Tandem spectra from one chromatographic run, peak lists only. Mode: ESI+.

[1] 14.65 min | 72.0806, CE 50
strong (>30%): 72.0807
weak (<5%): 55.0542

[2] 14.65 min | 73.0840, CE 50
strong (>30%): 73.0841
medium (5-30%): 56.2144

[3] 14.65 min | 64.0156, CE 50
strong (>30%): 40.6016

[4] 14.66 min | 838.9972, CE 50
strong (>30%): 110.0714 129.1030 584.3677
medium (5-30%): 94.8789 312.0814

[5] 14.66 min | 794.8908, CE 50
strong (>30%): 138.1971 224.3402 533.1311

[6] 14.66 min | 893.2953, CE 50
strong (>30%): 426.2996 553.3082 559.1003 637.3296

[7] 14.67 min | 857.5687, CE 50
strong (>30%): 409.2924 476.1337 546.6492 552.3470

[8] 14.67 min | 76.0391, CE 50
strong (>30%): 49.3051 54.1487 55.2101 59.9509 76.0395

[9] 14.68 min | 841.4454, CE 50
strong (>30%): 467.1892 497.2092 527.7896 553.3051 654.3582 655.3661 656.3618 767.4471 768.4436 772.4229 820.4948 822.3925
medium (5-30%): 696.3793 772.9255

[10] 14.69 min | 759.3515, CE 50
strong (>30%): 535.5759

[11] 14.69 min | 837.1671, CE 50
strong (>30%): 110.0713 135.2121 211.5896 228.4118 228.4376 239.9167 281.8017

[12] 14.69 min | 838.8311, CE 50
strong (>30%): 103.7810 107.4229 110.0712 119.8842 120.0809 158.4284 198.2729 202.3009 228.4300 334.6361 436.6206

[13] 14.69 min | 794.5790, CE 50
strong (>30%): 94.0259 252.0705 549.9835 636.3046

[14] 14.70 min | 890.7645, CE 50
strong (>30%): 400.1652 524.2496 553.3070 637.3311 654.3617 655.3636 749.4422 767.4429 768.4536 772.4324 772.9284 820.4751 866.4981
medium (5-30%): 773.4245

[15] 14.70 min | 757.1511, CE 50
strong (>30%): 465.6902 467.1948 621.3342

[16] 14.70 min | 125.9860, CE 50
strong (>30%): 49.1421 55.6595 75.2159 84.9601 108.0441

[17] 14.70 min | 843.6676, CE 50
strong (>30%): 407.8698 424.8383 440.7536 504.5811 574.7150 596.1519 597.9331 634.8252 654.0388 685.2253 719.5302 769.6098 806.8791 840.1808

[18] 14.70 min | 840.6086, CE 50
strong (>30%): 433.9356 767.4534 834.0493

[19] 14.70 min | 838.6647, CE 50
strong (>30%): 94.3398 94.3751 110.0715 113.9617 234.9935

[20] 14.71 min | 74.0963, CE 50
strong (>30%): 74.0964
medium (5-30%): 46.0651

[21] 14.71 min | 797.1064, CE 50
strong (>30%): 405.2293 554.3055 632.3479 637.3254 654.3580 749.4428 767.4461 768.4517

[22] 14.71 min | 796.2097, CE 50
strong (>30%): 2121.3503 5296.7954

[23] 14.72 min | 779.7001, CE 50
strong (>30%): 607.6213

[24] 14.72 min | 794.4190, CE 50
strong (>30%): 110.0712 181.9684 312.2051 480.9717 501.7825 750.0815

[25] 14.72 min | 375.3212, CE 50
strong (>30%): 81.0961 133.9858

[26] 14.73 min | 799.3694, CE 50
strong (>30%): 414.3479

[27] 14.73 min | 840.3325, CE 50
strong (>30%): 798.4366

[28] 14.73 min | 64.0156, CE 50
strong (>30%): 49.0840

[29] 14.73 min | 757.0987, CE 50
strong (>30%): 419.8885 654.3613 718.5186

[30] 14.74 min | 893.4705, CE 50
strong (>30%): 651.9377 654.3545 656.3763 767.4454

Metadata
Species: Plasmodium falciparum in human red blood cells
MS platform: Thermo Orbitrap Exploris 240
Strain: PfD7-GFP
Material: red blood cells
Health: infected
Time: 12 h
Treatment: vehicle (DMSO)
Sample: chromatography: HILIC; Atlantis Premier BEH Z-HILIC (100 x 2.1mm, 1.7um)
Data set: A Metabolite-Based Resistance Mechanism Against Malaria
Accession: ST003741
